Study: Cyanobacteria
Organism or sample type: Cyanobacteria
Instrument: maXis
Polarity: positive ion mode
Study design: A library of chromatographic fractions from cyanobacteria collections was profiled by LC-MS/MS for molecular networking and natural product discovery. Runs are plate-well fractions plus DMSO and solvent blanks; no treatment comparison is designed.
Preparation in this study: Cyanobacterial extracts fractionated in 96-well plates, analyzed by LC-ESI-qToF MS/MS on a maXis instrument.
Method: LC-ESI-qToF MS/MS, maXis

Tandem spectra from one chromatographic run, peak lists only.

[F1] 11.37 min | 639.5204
158.9679 566
215.0883 346
226.9500 693
283.2650 780
284.9926 360
311.2936 373
507.9566 366
569.3028 999
570.3071 520
629.4680 333

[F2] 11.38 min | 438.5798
196.0700 999
212.2412 710
302.1847 618
304.9616 552
315.1713 710
367.2445 644
371.1526 605
373.1671 579
406.2212 776
436.3117 592

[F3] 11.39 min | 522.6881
133.0892 527
156.0759 472
185.8884 445
320.8651 436
455.3152 672
519.3593 699
519.4025 699
519.8428 445
520.3239 699
520.5533 999

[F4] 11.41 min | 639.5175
141.0584 343
226.9497 701
227.9539 447
251.1323 485
267.0388 470
287.1440 350
310.2072 388
568.3905 365
569.3090 999
637.4497 358

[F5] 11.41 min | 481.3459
149.0475 170
174.9427 157
245.1146 135
255.1657 126
319.2255 135
441.2956 999
441.3416 135
442.3035 242
479.2548 170
479.4880 154

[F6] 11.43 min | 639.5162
226.9505 999
243.9385 450
265.9680 431
283.2637 601
304.9761 353
413.2506 385
569.3091 960
594.4222 366
601.4286 411
637.3755 372

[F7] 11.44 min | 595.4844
158.9635 482
199.0883 455
226.9504 731
282.3059 490
284.3221 473
294.9412 999
427.1425 490
493.1079 473
525.2855 455
526.2813 553

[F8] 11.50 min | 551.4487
111.0484 415
171.0606 438
186.0871 423
227.1964 423
245.1274 477
283.2498 423
298.3468 423
481.2686 999
482.2681 477
487.3327 423

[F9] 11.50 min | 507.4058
233.0157 591
329.2078 713
397.2246 938
437.2343 713
439.1527 632
441.2950 948
451.2349 643
471.1099 632
504.5331 643
505.2848 999

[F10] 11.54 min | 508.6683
215.0897 469
226.9531 716
254.2810 672
256.2993 557
308.9653 619
371.1586 681
438.2437 522
441.2921 999
469.3236 610
507.1546 566

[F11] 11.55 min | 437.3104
171.0621 586
172.1184 746
214.8506 733
369.2283 653
408.1269 613
431.3077 586
434.2177 759
434.2829 999
435.2210 999
435.2796 679

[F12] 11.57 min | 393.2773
158.9643 639
167.0413 260
175.9577 290
214.1216 266
226.9510 999
318.1998 248
330.6934 296
391.1906 402
391.2263 467
391.3847 272

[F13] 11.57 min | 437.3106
184.8845 575
252.8764 616
257.1054 712
301.9713 602
371.1566 616
391.2521 588
401.3409 588
434.2830 793
435.2207 999
435.2736 575

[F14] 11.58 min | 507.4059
187.0601 774
331.1422 662
424.0644 674
437.2384 699
438.2257 749
442.2966 999
447.9044 961
459.2169 973
505.2729 687
505.3208 787

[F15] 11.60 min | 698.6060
158.9659 301
226.9510 999
311.2953 368
362.9211 510
430.9104 548
498.8997 267
566.8876 539
635.4497 305
695.3699 230
696.6385 288

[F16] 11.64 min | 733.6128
226.9500 994
235.0986 570
279.0861 999
280.0857 590
297.0985 711
430.9120 531
561.3373 560
673.4581 565
674.4750 790
730.5120 575

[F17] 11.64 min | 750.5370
226.9504 241
693.3500 91
694.3566 91
709.3787 999
710.3819 484
711.3785 543
712.3790 205
746.8524 110
747.8448 118
748.5085 134

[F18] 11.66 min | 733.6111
226.9522 660
279.0861 710
430.9163 598
449.2140 401
561.3369 509
621.3672 393
673.4626 999
674.4711 471
730.5214 363
731.5072 370

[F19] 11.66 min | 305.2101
109.0737 492
129.9838 521
200.8642 577
212.2304 507
231.1274 535
236.2069 690
303.0651 507
303.1359 999

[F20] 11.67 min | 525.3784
108.0826 93
254.2794 83
299.3480 147
388.8451 81
455.2571 179
455.3281 96
483.3473 115
522.5969 999
523.2610 113
523.6018 561

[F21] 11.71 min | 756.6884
158.9636 194
226.9532 225
362.9272 124
695.3501 124
696.3489 144
711.3823 393
712.3809 999
713.3867 336
714.3894 211
752.4008 118

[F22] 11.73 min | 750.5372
226.9484 42
693.3483 60
694.3609 26
695.3451 29
709.3801 999
710.3840 470
711.3792 608
712.3818 260
713.3857 62
748.5373 44

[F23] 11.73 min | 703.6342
158.9660 408
226.9512 999
362.9274 194
430.9163 682
479.2617 180
498.9052 323
566.8864 184
591.3828 462
592.3885 178
701.3845 192

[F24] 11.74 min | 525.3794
254.2806 176
320.8607 204
352.8980 137
456.3205 181
459.4287 134
480.5779 137
485.2916 153
522.5952 999
522.6921 142
523.5978 776

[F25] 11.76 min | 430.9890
158.9637 286
226.9528 999
227.9665 78
265.9657 75
311.1332 86
311.2936 84
362.9277 97
429.2082 71
429.2910 157
429.3226 140

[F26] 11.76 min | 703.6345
158.9643 450
226.9520 955
345.1604 175
362.9243 335
430.9171 999
566.8870 312
591.3843 927
592.3893 169
593.3925 243
701.3958 150

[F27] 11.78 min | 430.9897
90.9791 44
139.1156 50
141.1602 48
149.0210 46
158.9645 143
226.9520 999
311.2914 79
429.1752 70
429.2439 56
429.3150 176

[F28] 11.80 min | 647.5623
211.0596 512
212.0582 369
226.9550 784
405.1855 321
423.2025 548
447.9087 329
461.2584 512
479.2549 357
535.3261 999
536.3255 650

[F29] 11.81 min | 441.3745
236.9840 547
237.1464 547
273.0456 630
304.9764 630
326.1749 606
425.1959 523
438.2434 761
438.5010 594
439.2403 999
439.5190 761

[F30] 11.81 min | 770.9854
158.9643 155
226.9514 999
270.9847 102
430.9117 151
498.9014 311
566.8958 105
634.8701 155
703.5178 335
704.5166 125
705.5161 95

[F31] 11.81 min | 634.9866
158.9656 579
226.9512 849
294.9470 138
362.9276 999
430.9138 594
431.9242 126
498.8985 174
569.3117 209
633.4156 120
633.4737 115

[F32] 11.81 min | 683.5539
150.1309 462
214.1535 388
226.9503 999
362.9236 678
597.3228 470
613.3372 470
614.3440 507
640.6298 470
681.3677 485
681.4628 537

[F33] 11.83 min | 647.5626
195.0545 129
423.1989 271
447.9026 184
461.2495 150
479.2562 157
535.3258 999
536.3253 420
591.3889 182
645.4058 128
645.4898 216

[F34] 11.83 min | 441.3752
374.1558 523
437.2392 559
438.2435 999
438.2800 571
438.4762 690
438.5131 511
438.7903 618
439.2344 737
439.2755 903
439.5024 571

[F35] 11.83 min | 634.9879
158.9626 511
226.9528 999
311.2941 115
362.9273 589
429.3366 111
430.9129 276
498.8944 137
569.3224 254
631.4326 116
633.4354 137

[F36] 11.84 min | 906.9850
158.9656 242
226.9521 999
362.9271 287
430.9186 165
494.5553 310
566.8907 253
702.8597 257
770.8663 182
903.5682 156
904.5649 206

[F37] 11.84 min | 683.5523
76.9051 874
137.0902 963
165.0103 856
189.0871 839
253.0687 946
327.1379 928
379.9165 981
513.2496 856
589.0631 910
681.4097 999

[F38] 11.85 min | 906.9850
158.9635 301
226.9516 999
362.9286 318
494.5757 300
498.9026 165
634.8776 236
702.8711 194
770.8615 265
903.5527 251
904.5606 205

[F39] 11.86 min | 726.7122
226.9519 395
253.0692 391
343.2199 265
439.2668 276
494.5616 246
551.3838 283
657.3499 250
685.4321 999
686.4514 294
723.4989 231

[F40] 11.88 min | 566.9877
158.9654 382
226.9511 999
267.2142 172
294.9371 124
362.9267 845
430.9151 567
431.9122 158
464.5135 113
564.4387 120
565.3280 265

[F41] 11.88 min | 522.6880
133.0894 489
242.2846 610
252.8757 699
270.3129 533
388.8475 999
455.3158 744
457.2644 522
490.8036 622
519.3444 500
520.3225 822

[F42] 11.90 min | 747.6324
205.0847 26
223.0950 30
251.0921 72
575.3594 30
687.4751 28
693.3543 37
709.3821 999
710.3838 382
711.3802 281
712.3842 40

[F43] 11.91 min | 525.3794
189.0820 81
270.3155 81
271.3221 74
283.2708 79
299.3455 77
420.8986 82
494.2533 77
522.5953 999
523.4481 77
523.6041 379

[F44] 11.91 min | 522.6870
133.0850 569
298.3410 999
358.1622 546
442.2891 569
453.2192 615
455.3120 790
485.2746 581
488.3266 743
520.2526 743
520.8201 546

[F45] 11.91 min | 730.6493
226.9521 155
294.1333 244
418.2981 151
477.3148 255
478.3296 147
686.4359 145
727.4649 999
727.5930 141
728.0049 330
728.4655 466

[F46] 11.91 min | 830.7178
158.9669 370
226.9533 800
288.1633 474
334.1631 337
430.9222 364
658.4313 547
719.4695 331
770.5552 999
774.5473 375
828.5640 397

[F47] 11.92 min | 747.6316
205.0851 53
251.0901 116
575.3552 40
687.4789 56
693.3542 53
709.3826 999
710.3842 523
711.3817 277
712.3812 90
744.5449 39

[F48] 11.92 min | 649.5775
139.0735 150
213.0772 217
226.9571 191
362.9297 135
423.2005 128
425.2048 116
477.3189 298
535.3282 207
590.4597 116
647.4498 999

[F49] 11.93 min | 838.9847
226.9508 999
294.9378 137
362.9276 156
498.9011 138
566.8928 284
634.8841 196
702.8664 227
770.8457 97
771.4801 101
835.5882 118

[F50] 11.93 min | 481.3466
151.1224 226
204.1006 254
226.9478 410
227.1697 193
239.1489 207
243.9498 259
343.2436 264
441.2963 999
442.2970 226
479.2068 250

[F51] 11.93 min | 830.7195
226.9528 744
334.1697 957
335.1725 441
430.9147 413
658.4343 538
659.4224 496
697.4355 413
709.3832 572
770.5469 999
828.5688 765

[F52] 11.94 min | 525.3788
283.1966 133
319.9702 133
320.8628 138
324.8830 122
388.8503 207
455.3076 131
522.2192 147
522.5981 999
523.3038 140
523.5995 690

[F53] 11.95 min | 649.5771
213.0754 553
425.2130 159
430.9231 155
478.3227 205
535.3230 180
536.3188 193
537.3435 234
589.4367 197
590.4453 155
647.4512 999

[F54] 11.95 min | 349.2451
160.1272 643
187.1366 402
247.1287 436
282.9556 551
301.0042 413
347.1686 367
347.2604 999

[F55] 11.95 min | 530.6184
100.1156 314
107.9669 257
158.9660 303
188.1014 337
226.9500 999
265.9546 257
305.1507 263
353.0149 263
440.1291 291
440.2168 257

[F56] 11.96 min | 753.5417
226.9523 59
693.3532 70
694.3534 63
695.3452 63
709.3835 999
710.3858 644
711.3806 939
712.3842 406
713.3906 98
749.5056 82

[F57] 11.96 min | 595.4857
158.9644 610
213.1504 419
226.9501 823
252.8735 478
375.1934 551
419.4881 397
492.5448 433
507.3185 507
525.2869 999
530.5338 419

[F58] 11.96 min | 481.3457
226.9637 260
241.2243 172
297.2222 211
344.1326 168
434.1799 172
441.2959 999
446.2869 188
478.5139 237
479.2434 249
479.2808 199

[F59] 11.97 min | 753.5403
226.9524 66
684.4419 65
693.3513 59
709.3808 734
710.3857 618
711.3805 999
712.3881 300
713.3890 137
714.4069 71
749.4992 74

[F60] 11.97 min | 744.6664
205.0851 553
233.0837 524
234.0819 332
251.0925 999
252.0945 522
269.1033 455
575.3583 396
688.4899 288
709.3807 783
742.5238 512
